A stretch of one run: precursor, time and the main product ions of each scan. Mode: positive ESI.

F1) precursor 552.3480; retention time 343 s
(97.0652,28),
(131.0015,14),
(134.9927,15),
(149.0094,15),
(171.1407,19),
(177.0104,29),
(189.9681,15),
(199.1759,40),
(211.1329,46),
(216.0275,16),
(219.0358,15),
(239.1612,20),
(245.1126,14),
(254.1500,15),
(263.0492,56),
(264.0608,14),
(271.1196,22),
(273.1422,23),
(287.0911,14),
(297.1460,13),
(305.1320,15),
(317.1278,13),
(331.1388,22),
(335.1292,13),
(340.3301,28),
(357.1884,100),
(359.1627,14),
(385.2195,14),
(408.2567,16),
(409.2941,59),
(423.2150,14),
(425.2561,21),
(426.2502,14),
(443.2665,24),
(461.2717,14),
(535.3495,15)

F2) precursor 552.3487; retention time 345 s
(87.0462,17),
(98.9879,26),
(135.1089,19),
(147.0010,17),
(149.0093,24),
(158.9982,26),
(163.1467,22),
(165.0913,16),
(168.0032,16),
(171.0572,18),
(173.0135,26),
(175.0315,18),
(182.9876,17),
(211.1263,100),
(221.0306,16),
(239.0966,17),
(245.0967,27),
(263.0465,36),
(268.1678,16),
(273.1487,16),
(283.2589,16),
(287.1143,51),
(299.1158,18),
(331.1385,20),
(331.2197,17),
(357.1867,84),
(359.2470,17),
(366.3371,20),
(385.2146,16),
(409.1842,17),
(409.2960,70),
(410.3130,28),
(425.2537,23),
(437.2087,25),
(443.2561,20),
(445.2665,17)

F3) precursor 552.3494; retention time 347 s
(131.0013,22),
(158.9820,22),
(171.1386,41),
(172.0757,23),
(179.0257,20),
(181.1622,20),
(191.0323,20),
(200.1149,23),
(207.0216,22),
(211.1313,73),
(237.1196,37),
(239.1697,40),
(263.0388,48),
(273.1429,33),
(277.1345,22),
(283.2588,18),
(296.2090,20),
(297.1346,37),
(299.1157,17),
(307.2061,27),
(309.1642,18),
(315.1328,17),
(340.3195,41),
(357.1837,61),
(373.1391,19),
(409.1711,18),
(409.2971,100),
(410.2924,18),
(411.1849,20),
(413.2210,18),
(425.2553,20),
(443.2632,39),
(483.9702,28),
(496.6017,22),
(504.2872,18),
(527.3760,17)

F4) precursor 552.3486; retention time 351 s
(97.1030,9),
(98.9772,11),
(140.9952,9),
(147.9998,10),
(154.1256,9),
(173.0137,27),
(181.1559,10),
(182.9964,17),
(187.0590,22),
(199.1688,26),
(201.0089,9),
(203.0215,11),
(211.1320,63),
(216.1307,9),
(221.1046,10),
(237.1304,10),
(239.1599,12),
(245.0340,26),
(245.1029,12),
(263.1199,18),
(273.1337,29),
(281.0537,10),
(287.1414,14),
(289.2986,10),
(305.1265,23),
(313.0929,10),
(317.1262,13),
(333.1486,12),
(357.1925,74),
(373.1591,19),
(385.2218,13),
(392.1780,13),
(409.2933,100),
(426.2628,11),
(443.2715,22),
(461.2706,10)

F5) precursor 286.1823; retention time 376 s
(81.0753,5),
(132.0469,8),
(147.0667,7),
(158.0638,6),
(159.0707,13),
(160.0691,9),
(173.0892,6),
(175.0653,46),
(176.0635,14),
(184.0931,6),
(186.0575,60),
(188.0691,12),
(189.0732,21),
(196.9450,8),
(200.0702,15),
(202.0891,10),
(203.0928,6),
(214.0834,7),
(215.0918,6),
(230.1348,6),
(268.1641,9),
(269.1293,7),
(284.2041,5),
(286.1810,100)

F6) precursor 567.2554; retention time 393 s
(85.0892,6),
(97.0653,10),
(103.0576,11),
(123.1139,7),
(135.1187,7),
(163.1318,10),
(167.1370,14),
(168.0364,12),
(171.0074,9),
(197.0345,10),
(209.1875,8),
(214.1860,10),
(242.1224,12),
(243.1251,6),
(247.2378,32),
(251.0401,6),
(265.2534,18),
(270.1969,8),
(279.1228,7),
(283.0662,11),
(283.2592,7),
(286.3033,8),
(294.0628,100),
(295.0623,35),
(347.1727,8),
(368.3708,7),
(394.3015,7),
(399.0621,9),
(524.3950,7),
(529.4869,12),
(530.5287,6),
(567.2546,39)

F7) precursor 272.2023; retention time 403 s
(138.1287,10),
(146.0601,10),
(159.0618,27),
(160.0693,16),
(172.0804,22),
(175.0657,17),
(184.0760,48),
(185.0806,24),
(200.0975,9),
(212.1111,7),
(270.1805,36),
(272.2043,100)

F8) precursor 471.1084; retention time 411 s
(95.9631,14),
(105.0730,7),
(116.0509,22),
(117.0654,7),
(163.1488,7),
(172.1140,100),
(173.1214,13),
(218.0743,10),
(243.1048,6),
(268.0319,7),
(286.0374,8),
(288.0310,20),
(289.1680,6),
(315.2232,5),
(319.2193,5),
(352.1182,5),
(371.1470,8),
(428.2910,7),
(471.1146,10)

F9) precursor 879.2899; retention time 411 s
(116.0529,4),
(172.1149,20),
(173.1166,3),
(286.0351,7),
(471.1051,100),
(472.1074,25),
(473.1013,43),
(474.1087,8),
(475.1035,2)

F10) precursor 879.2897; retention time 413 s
(116.0509,8),
(172.1147,21),
(173.1147,6),
(198.0827,2),
(208.0735,3),
(270.0216,3),
(286.0382,8),
(288.0368,5),
(471.1061,100),
(472.1097,20),
(473.1018,44),
(474.1128,7)

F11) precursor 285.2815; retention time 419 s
(106.0753,5),
(128.0566,3),
(144.0871,5),
(146.0630,16),
(147.0632,7),
(158.0596,3),
(159.0805,4),
(174.0551,3),
(175.0641,35),
(176.0653,8),
(183.0743,3),
(184.0795,5),
(186.0540,100),
(187.0577,9),
(188.0690,21),
(189.0687,3),
(200.0704,5),
(201.0815,16),
(202.0860,4),
(214.1116,3),
(223.7592,4),
(241.2309,3),
(243.1851,5),
(268.1711,6)

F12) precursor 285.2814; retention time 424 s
(130.0620,8),
(132.0467,5),
(146.0592,34),
(147.0705,18),
(161.0461,6),
(172.0841,6),
(174.0511,15),
(175.0631,52),
(176.0703,6),
(178.9746,7),
(184.0811,8),
(186.0563,100),
(187.0563,16),
(188.0672,40),
(189.0656,6),
(198.0914,18),
(199.0884,5),
(200.0686,21),
(201.0810,6),
(202.0898,6),
(212.1070,7),
(214.0925,5),
(215.0916,11),
(216.1492,6),
(240.2314,6)

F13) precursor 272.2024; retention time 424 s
(159.0675,31),
(160.0841,9),
(172.0724,23),
(174.0799,7),
(175.0591,14),
(176.0703,6),
(183.0652,11),
(184.0739,37),
(185.0833,12),
(186.0593,13),
(186.1308,5),
(187.0625,7),
(188.0664,12),
(189.0817,13),
(198.0914,15),
(270.1839,40),
(272.2003,100)

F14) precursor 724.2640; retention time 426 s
(260.1488,2),
(279.1145,4),
(294.9952,4),
(299.0267,2),
(333.0399,7),
(351.0179,2),
(359.0410,6),
(369.0681,3),
(399.0738,4),
(401.0555,3),
(403.1020,4),
(415.1086,9),
(418.1018,3),
(433.1147,3),
(434.1270,3),
(435.1133,3),
(437.0937,2),
(493.1514,2),
(549.2184,3),
(571.1370,3),
(605.2799,3),
(627.1827,3),
(667.1953,14),
(668.2022,4),
(669.1965,3),
(683.2288,100),
(684.2286,38),
(685.2261,49),
(686.2399,7),
(687.2115,2),
(721.3539,3)

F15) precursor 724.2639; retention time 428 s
(81.0693,3),
(110.1036,3),
(223.0498,4),
(226.9447,3),
(241.1983,3),
(268.7836,3),
(279.1109,5),
(289.1028,4),
(331.0569,3),
(333.0572,5),
(335.0351,4),
(343.1101,3),
(352.0521,3),
(359.0389,5),
(361.0367,5),
(381.0665,3),
(385.1025,4),
(415.1017,10),
(416.1004,4),
(417.1333,4),
(480.0236,3),
(493.1556,4),
(511.5844,4),
(549.2245,3),
(571.1129,3),
(579.5284,3),
(580.5273,4),
(627.1477,6),
(629.1438,5),
(667.2053,8),
(668.2101,3),
(669.1934,11),
(683.2337,100),
(684.2385,35),
(685.2310,44),
(686.2274,11)

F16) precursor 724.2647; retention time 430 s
(175.1241,5),
(226.9639,4),
(260.1596,4),
(320.1423,4),
(322.3129,4),
(331.0629,5),
(335.0443,4),
(342.0248,5),
(350.0519,4),
(351.0544,3),
(359.0248,4),
(361.0424,5),
(381.0508,4),
(385.0901,4),
(395.0223,5),
(400.0677,4),
(415.1135,7),
(417.1039,5),
(418.1417,3),
(433.1211,7),
(437.0946,5),
(529.0897,4),
(579.5207,5),
(579.9286,5),
(601.7892,4),
(627.1720,6),
(667.2092,18),
(668.2029,6),
(669.2184,5),
(670.2057,4),
(683.2303,100),
(684.2350,36),
(685.2321,36),
(686.2371,9),
(721.5583,4),
(722.4734,5)

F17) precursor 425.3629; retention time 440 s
(93.0695,4),
(157.0111,3),
(158.0911,3),
(186.1394,2),
(187.1495,3),
(201.9766,2),
(217.1059,3),
(224.0447,3),
(299.1597,2),
(365.4467,3),
(391.1807,2),
(422.3494,2),
(423.3233,13),
(425.3627,100)

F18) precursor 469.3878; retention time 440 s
(116.0522,24),
(126.1305,6),
(156.1417,5),
(172.1168,53),
(173.1253,4),
(174.1104,5),
(194.9727,6),
(217.0871,7),
(222.8156,9),
(252.1315,5),
(266.0945,6),
(275.1855,6),
(278.1009,4),
(286.0283,4),
(349.3607,6),
(360.8553,6),
(402.2638,5),
(422.3625,5),
(426.2357,4),
(429.3380,4),
(430.3117,5),
(467.3708,4),
(467.7994,4),
(469.3833,100)

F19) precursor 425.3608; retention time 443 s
(73.0274,3),
(147.1165,5),
(158.9897,6),
(256.2161,4),
(259.0398,4),
(291.0022,4),
(309.2757,5),
(348.4314,3),
(351.2255,8),
(365.2464,9),
(375.2468,4),
(376.9897,4),
(393.2755,5),
(407.2944,29),
(408.3069,9),
(423.3231,100)

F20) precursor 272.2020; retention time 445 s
(151.0783,10),
(159.0667,33),
(160.0739,10),
(168.0776,9),
(172.0730,36),
(173.0723,9),
(175.0611,8),
(184.0769,62),
(185.0867,42),
(186.0613,11),
(187.0974,7),
(189.0905,9),
(189.9680,12),
(198.0947,10),
(208.0825,7),
(269.9976,8),
(270.1861,45),
(270.3191,6),
(272.2010,100)

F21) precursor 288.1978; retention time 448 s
(133.0534,8),
(146.0590,17),
(147.0643,6),
(159.0641,8),
(172.0887,7),
(174.0816,4),
(175.0642,42),
(176.0691,5),
(186.0583,31),
(187.0644,6),
(188.0682,13),
(189.0769,4),
(198.0934,13),
(199.0844,5),
(201.0988,6),
(202.0875,7),
(215.1031,8),
(216.1013,8),
(239.0005,6),
(242.1543,5),
(243.1671,9),
(270.1837,6),
(286.1861,56),
(288.2008,100)

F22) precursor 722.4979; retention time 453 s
(327.0885,2),
(363.1749,5),
(383.1412,5),
(384.1541,5),
(439.2090,32),
(439.3269,5),
(495.2680,28),
(496.2770,10),
(497.2934,3),
(519.2733,5),
(523.3483,3),
(548.6846,2),
(551.0612,3),
(551.3337,48),
(552.3331,7),
(579.5349,2),
(607.3922,32),
(608.4055,10),
(660.5812,3),
(663.4569,10),
(664.4628,3),
(685.4432,100),
(686.4347,26),
(687.4205,4),
(703.4728,2),
(706.6039,3),
(719.4711,2),
(720.5082,3)

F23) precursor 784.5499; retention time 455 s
(118.0891,2),
(122.0985,100),
(123.0971,12),
(124.0860,16),
(465.2829,2),
(495.2814,3),
(551.3361,5),
(567.4444,3),
(607.3976,3),
(663.4582,3)

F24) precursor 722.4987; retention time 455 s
(265.2442,2),
(307.1186,3),
(309.3007,2),
(327.0816,3),
(439.2108,17),
(440.2085,8),
(495.2671,35),
(496.2729,18),
(497.2780,3),
(551.3314,28),
(552.3414,2),
(553.3300,3),
(577.5098,3),
(607.3968,26),
(608.3928,10),
(609.3905,5),
(610.4713,3),
(645.6262,3),
(646.7280,3),
(663.4600,12),
(664.4716,3),
(665.4474,3),
(685.4388,100),
(685.9231,2),
(686.4506,16),
(703.4763,2)

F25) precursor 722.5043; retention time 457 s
(239.2453,3),
(307.1067,2),
(384.1542,2),
(439.2023,14),
(441.2106,3),
(495.2713,25),
(496.2759,5),
(551.3304,27),
(552.3369,6),
(607.4029,13),
(608.4027,12),
(663.4561,7),
(664.4583,3),
(685.4357,100),
(686.4462,7),
(703.4666,2)

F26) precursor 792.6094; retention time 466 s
(130.1591,100),
(131.1583,23),
(132.1631,11),
(260.1592,9),
(299.1471,6),
(547.5278,10),
(635.3272,6),
(693.5576,7),
(747.4763,8)

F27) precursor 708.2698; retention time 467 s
(133.0955,3),
(272.9052,3),
(299.0225,7),
(301.0167,4),
(317.0244,4),
(333.0562,4),
(335.0601,8),
(349.0615,5),
(377.0508,3),
(383.0839,11),
(384.0604,3),
(385.0822,5),
(399.1270,4),
(401.0967,3),
(417.0977,5),
(433.1192,10),
(434.1130,5),
(461.0572,5),
(463.0647,5),
(477.1143,4),
(479.0824,3),
(551.3171,4),
(555.1218,3),
(576.0954,3),
(611.1580,4),
(612.1762,4),
(635.1722,4),
(651.1996,14),
(652.1888,6),
(667.2362,100),
(668.2396,49),
(669.2353,43),
(670.2271,7),
(671.2294,4),
(685.2434,5),
(686.2473,3)

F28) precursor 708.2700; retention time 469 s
(158.9574,9),
(210.9787,7),
(258.9882,7),
(286.1833,7),
(293.0059,7),
(299.0293,7),
(315.0320,7),
(317.0356,16),
(318.9679,11),
(327.1247,7),
(333.0697,12),
(341.0345,6),
(343.0385,7),
(359.0403,8),
(374.1235,8),
(383.0691,10),
(418.1146,9),
(433.1175,7),
(433.2507,8),
(436.1212,7),
(438.9077,9),
(461.0740,6),
(495.2516,7),
(595.1428,7),
(596.1562,7),
(607.3828,7),
(612.1621,8),
(613.1760,14),
(651.2032,23),
(652.2097,10),
(653.2057,14),
(666.5663,6),
(667.2327,100),
(668.2388,43),
(669.2349,38),
(670.2259,12)

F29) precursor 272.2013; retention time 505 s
(133.0516,9),
(141.0649,6),
(159.0681,30),
(166.0586,6),
(168.0853,8),
(172.0736,8),
(174.0962,10),
(176.0866,6),
(183.0647,6),
(184.0756,15),
(185.0831,13),
(186.0825,18),
(189.0636,7),
(198.0936,8),
(200.0694,6),
(208.0543,6),
(214.1105,7),
(226.1097,5),
(270.1812,27),
(270.3001,5),
(272.1986,100)

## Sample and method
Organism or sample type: Pseudomonas aeruginosa
Acquired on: microTOF LC
Study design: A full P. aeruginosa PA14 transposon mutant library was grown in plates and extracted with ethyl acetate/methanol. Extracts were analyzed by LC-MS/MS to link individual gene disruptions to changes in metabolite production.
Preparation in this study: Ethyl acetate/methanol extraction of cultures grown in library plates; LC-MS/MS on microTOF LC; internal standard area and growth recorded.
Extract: ethyl acetate/methanol
Strain: PA14
Genotype: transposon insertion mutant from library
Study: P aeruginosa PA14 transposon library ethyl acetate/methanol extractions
